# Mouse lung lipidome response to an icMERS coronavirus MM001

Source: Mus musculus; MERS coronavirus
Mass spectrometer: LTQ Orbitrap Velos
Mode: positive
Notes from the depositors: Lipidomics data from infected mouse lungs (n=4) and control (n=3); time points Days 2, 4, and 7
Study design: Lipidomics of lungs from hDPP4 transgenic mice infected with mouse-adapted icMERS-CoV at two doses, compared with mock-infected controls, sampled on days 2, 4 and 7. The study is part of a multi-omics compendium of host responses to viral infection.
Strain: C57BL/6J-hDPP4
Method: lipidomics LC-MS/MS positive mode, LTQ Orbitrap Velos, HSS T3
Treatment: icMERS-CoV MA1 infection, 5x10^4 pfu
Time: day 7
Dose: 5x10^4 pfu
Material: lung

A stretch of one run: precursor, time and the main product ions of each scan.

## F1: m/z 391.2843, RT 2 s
m/z (Th);rel_int
374.2366;47
373.1624;58
279.1446;999
261.2054;197
167.0162;195
149.8991;47
149.0025;906
113.1152;355
71.0961;168

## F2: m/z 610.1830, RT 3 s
m/z (Th);rel_int
418.9948;62
415.0370;103
400.9846;106
355.0699;999
344.9764;51
299.0618;190
285.0098;271
281.0511;135
239.0947;127
221.0841;284
149.0449;175

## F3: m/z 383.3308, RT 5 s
m/z (Th);rel_int
366.3958;228
365.4321;999
342.9730;60
337.2997;62
329.8657;50
328.1736;58
327.2640;186
325.2239;169
321.2451;56
309.3144;46
304.2354;67
285.2567;70
267.3241;101
257.3179;68
255.2678;46
239.2994;78
197.1228;54
175.0871;96
157.2046;67
149.1279;80
145.0931;49
95.1109;66

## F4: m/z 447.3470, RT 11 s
m/z (Th);rel_int
432.0697;54
431.1281;408
430.3517;152
429.3481;220
402.3548;60
384.3619;62
325.0036;40
307.3554;428
306.7305;42
289.1891;999
287.9841;153
149.0646;81
141.0720;736
99.0976;152

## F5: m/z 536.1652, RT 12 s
m/z (Th);rel_int
415.0362;491
359.0282;160
344.9761;236
341.0175;95
326.9654;66
299.0615;999
281.0509;779
239.0942;69
223.0632;111
221.0840;117
193.0490;48
167.0552;148
149.0447;595

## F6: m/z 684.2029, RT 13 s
m/z (Th);rel_int
475.0050;64
429.0884;368
418.9945;62
400.9852;101
359.0281;999
355.0695;587
341.0178;669
299.0614;171
285.0096;200
281.0508;107
239.0948;177
225.0424;321
223.0634;56
221.0839;349
167.0553;76
149.0447;304

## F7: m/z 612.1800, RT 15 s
m/z (Th);rel_int
461.9043;48
446.7177;44
428.4756;46
420.9933;190
418.9943;58
402.9830;328
401.9814;71
400.9755;49
357.0672;999
356.0698;355
355.0696;712
346.9762;125
345.9770;59
344.9774;94
301.0588;314
300.0626;197
299.0612;305
287.0065;692
286.0096;381
285.0093;928
283.0477;170
282.0502;172
281.0513;278
268.9938;60
266.9996;139
241.0930;90
240.0957;82
239.0947;285
223.0803;287
222.0835;147
221.0840;582
167.0552;172
151.0413;155
150.0433;94
149.0448;632
123.0827;57

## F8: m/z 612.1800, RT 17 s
m/z (Th);rel_int
595.0516;189
579.0950;138
373.1125;80
371.1764;41
357.0775;999
356.0451;320
355.0725;610
283.1238;49
221.0399;53

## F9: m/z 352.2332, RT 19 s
m/z (Th);rel_int
352.2385;999
318.0561;60
309.1850;48
290.1901;57
282.1634;118
131.0698;145
123.0790;52
113.0595;71
104.0913;47
101.0599;88
99.0447;60
97.0647;183

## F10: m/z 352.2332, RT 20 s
m/z (Th);rel_int
335.3671;231
334.3234;999
317.3153;46
308.1179;47
307.3706;42
306.6767;107
293.2441;73
289.0704;686
278.3462;78
271.0108;42
255.1809;93
239.1815;40
179.2115;69
171.1901;49
141.0779;47
131.0961;135
125.1173;68
123.1066;153
112.9912;165
111.0806;45
101.0995;77

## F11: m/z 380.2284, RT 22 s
m/z (Th);rel_int
371.4189;45
364.0534;148
363.1239;653
362.2584;999
351.0162;50
343.7710;160
336.6760;51
335.6909;71
335.0865;308
321.2044;45
319.2391;116
317.1450;356
307.3753;41
306.2742;371
305.2171;77
299.0871;75
282.2048;115
278.3168;96
267.2007;56
257.2920;64
245.2296;44
243.1972;42
194.9030;58
185.1522;46
171.1324;42
169.0911;55
167.1948;67
149.0777;64
123.1345;48
115.1485;60
109.1274;43
99.1228;44

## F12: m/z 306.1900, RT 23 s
m/z (Th);rel_int
226.8855;999
175.1425;436
156.1008;399
127.1433;468
101.1338;498
100.1293;365

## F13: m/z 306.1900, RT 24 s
m/z (Th);rel_int
278.3486;576
266.3316;159
262.0339;364
247.1087;158
243.2952;715
232.2935;999
225.1669;649
218.1813;177
203.1579;329
200.9384;220
187.2266;743
164.9200;754
164.1846;590
142.8412;295
141.1873;287
138.0089;262
137.0376;222
101.1348;164

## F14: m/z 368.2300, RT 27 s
m/z (Th);rel_int
351.2929;189
350.3000;999
341.1525;43
333.3393;146
332.1909;54
327.2672;279
324.1979;43
323.1430;134
310.1744;99
309.0469;46
308.0677;79
305.2315;69
294.2321;104
289.1750;47
281.2152;45
256.3131;60
211.2483;55
206.9992;58
113.1273;48
111.0768;79
96.9404;57

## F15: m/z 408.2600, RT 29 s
m/z (Th);rel_int
391.2564;101
390.2380;652
373.2750;61
367.7787;48
364.1846;42
363.3041;999
345.9877;83
345.1693;743
334.3093;45
327.2110;62
304.9164;47
278.2053;89
255.0989;49
251.1403;44
179.1023;42
157.0685;133
153.1776;46
137.1311;42
127.0618;50
125.0885;48
123.0368;137
112.9761;56
111.1109;70
101.0351;97
99.1173;103
97.1325;49

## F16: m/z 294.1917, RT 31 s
m/z (Th);rel_int
294.1918;717
285.1282;60
277.1155;869
276.1605;999
266.1179;240
262.2868;58
258.1530;51
253.2133;346
250.1400;70
249.0752;62
235.1557;241
231.2047;273
220.1109;204
197.0634;157
196.0187;66
181.2028;57
166.1473;61
137.1416;63
133.0701;77
123.1024;193

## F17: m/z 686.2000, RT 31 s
m/z (Th);rel_int
554.8953;68
496.5953;72
431.0875;463
430.0909;137
429.0872;147
420.9920;108
402.9856;112
401.9800;88
361.0262;999
360.0283;495
359.0284;953
357.0675;681
356.0704;285
355.0697;692
343.0152;616
342.0171;280
341.0183;635
301.0592;77
300.0605;94
299.0595;161
291.0546;71
287.0074;130
285.0114;157
283.0503;129
281.0529;135
241.0901;110
239.0950;231
227.0392;144
226.0434;72
225.0428;520
223.0791;144
222.0846;105
221.0837;674
167.0555;111
151.0418;92
149.0449;643

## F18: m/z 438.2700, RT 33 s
m/z (Th);rel_int
429.8921;95
421.0985;654
420.3115;999
403.3367;96
397.0981;56
393.9489;104
393.2565;327
392.2466;60
383.1945;240
380.3864;75
379.2075;85
378.4095;62
375.3312;196
364.3826;178
351.3769;93
349.9254;126
341.0742;141
339.2973;52
327.7322;71
320.1771;52
308.3472;63
296.9906;67
295.3282;52
293.2504;55
189.2395;82
187.1260;57
169.1308;89
167.1429;80
157.0910;76
153.1417;87
143.1380;97
135.1784;57
131.0364;146
123.1268;173
115.1007;159
97.1315;125

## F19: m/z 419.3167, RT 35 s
m/z (Th);rel_int
404.1797;67
403.1829;921
402.2243;397
385.2215;60
378.6932;113
377.0619;56
376.2351;64
375.3208;260
374.7061;182
361.0872;51
360.0735;90
357.1849;999
346.2792;132
341.1365;60
339.2073;179
337.6947;50
333.0026;78
331.3166;65
323.1810;104
322.2427;62
321.1756;84
317.2202;99
315.1219;96
294.3028;142
290.2736;77
276.2147;75
213.1764;101
209.2343;108
171.1302;115
169.1998;61
155.0235;64
139.1270;65
128.1296;105
127.1663;48
113.1099;106
109.0593;50

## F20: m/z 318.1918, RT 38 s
m/z (Th);rel_int
301.2153;999
300.2672;654
283.2314;60
276.2501;222
273.9313;146
273.2105;824
259.1393;321
258.2217;234
257.2882;77
256.0135;63
255.2983;430
247.1402;72
244.2901;76
243.1811;85
241.2225;81
237.2012;189
226.9481;99
215.0945;110
211.2274;102
209.1420;58
202.2475;143
201.2360;90
199.2183;71
189.1298;60
175.1988;60
161.0524;117
156.8320;79
143.1077;47
137.1109;40
120.1431;47
116.1311;81
115.1360;119
111.1293;61
99.1377;148
97.1296;60
78.9799;60

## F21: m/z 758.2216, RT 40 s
m/z (Th);rel_int
503.1057;56
475.0023;75
429.0892;162
415.0361;547
374.2917;41
359.0279;667
355.0695;430
344.9759;207
341.0175;442
299.0614;999
285.0092;151
281.0508;699
239.0947;247
225.0423;309
221.0836;379
167.0555;123
149.0448;674
147.0668;57

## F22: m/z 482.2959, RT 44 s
m/z (Th);rel_int
474.4573;98
473.7142;168
472.9496;149
465.1491;999
464.2007;900
451.6789;78
446.9584;77
441.7103;119
440.8656;125
439.0825;141
438.2040;212
437.3116;132
423.1371;152
422.0750;155
421.1448;164
419.3607;336
403.4049;226
401.3242;262
398.1903;131
388.9433;90
388.2755;159
385.2745;192
364.1447;78
339.3262;101
337.1401;83
327.2579;113
287.2279;80
279.2525;80
195.1369;90
169.2079;108
157.1262;125
141.1177;82
137.1060;96
125.0588;114
113.0762;138
111.1412;137

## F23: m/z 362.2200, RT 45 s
m/z (Th);rel_int
346.3544;87
344.7032;999
327.3663;85
321.0758;168
320.2687;93
319.1031;95
317.7905;42
317.1523;371
305.7274;55
302.2338;100
301.1933;48
299.2794;956
291.1955;46
285.1984;69
281.0900;258
277.0306;59
270.9322;64
264.1414;79
259.1569;64
255.1911;48
252.2570;42
239.2066;43
232.1875;145
229.2427;62
199.2251;82
171.1592;41
169.1888;49
143.0524;44
125.0510;43
115.1537;48
112.8439;46
99.0874;41

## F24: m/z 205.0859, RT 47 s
m/z (Th);rel_int
192.9677;53
188.1107;573
187.2302;963
173.1164;58
171.1380;172
164.8366;86
163.8533;999
129.0067;103

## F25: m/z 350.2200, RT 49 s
m/z (Th);rel_int
334.2012;108
333.0668;624
332.2847;999
314.3208;83
309.0414;52
304.6868;193
292.1437;101
291.2965;130
288.7432;211
287.2899;310
281.3183;56
276.3014;231
274.2489;47
253.1115;69
248.2442;75
234.2274;194
229.2014;52
211.2547;45
199.1800;64
192.1499;47
183.2147;59
181.2160;111
179.2017;88
156.9203;122
139.1565;104
130.1354;64
121.1183;56
101.1341;98
97.1175;114

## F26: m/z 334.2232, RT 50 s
m/z (Th);rel_int
325.9641;211
317.2075;739
316.3039;786
299.3048;114
296.1078;74
293.1793;106
290.9680;44
290.1382;53
289.1968;999
288.1021;217
279.3082;172
278.2019;110
274.9539;126
271.2278;471
260.2578;300
258.2634;58
253.0771;56
244.1953;99
239.1562;78
235.9550;86
231.1749;73
227.1767;66
222.1376;108
218.2193;51
215.1529;51
181.2168;70
171.0862;185
153.0549;144
141.1664;44
131.0927;58
125.1048;58
123.0735;122
115.1296;174
101.1293;127
99.1109;75
97.1177;194

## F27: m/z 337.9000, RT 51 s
m/z (Th);rel_int
321.2843;999
320.2801;79
319.3478;97
303.3549;320
293.2291;155
279.0356;55
274.9989;43
240.1391;60

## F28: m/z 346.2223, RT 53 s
m/z (Th);rel_int
330.9228;44
330.1145;99
329.2675;999
328.2821;662
317.1013;52
311.2950;53
304.1253;56
303.0690;143
301.8020;64
301.1939;921
299.9718;82
287.0072;50
283.2919;885
265.2299;74
261.9708;59
239.2041;91
237.2043;85
223.1333;51
220.1676;42
195.1211;50
137.1440;48
111.1302;48

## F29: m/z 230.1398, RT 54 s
m/z (Th);rel_int
217.0251;53
213.1483;642
212.1819;999
194.2265;79
189.1230;116
186.0682;56
171.0168;121
170.1659;89
168.1478;57
155.0743;148
154.1141;41
153.1227;55
113.1464;49
112.0835;97

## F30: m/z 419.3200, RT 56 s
m/z (Th);rel_int
403.9389;54
403.0033;55
402.1286;509
401.1481;467
388.2954;65
378.0981;68
377.4200;52
376.2627;71
374.9896;250
374.2257;193
360.0704;70
359.0085;160
356.1405;325
322.0180;52
309.0667;56
307.3047;47
293.2268;286
289.3078;63
275.1866;999
268.2382;65
129.1002;61
127.0906;614
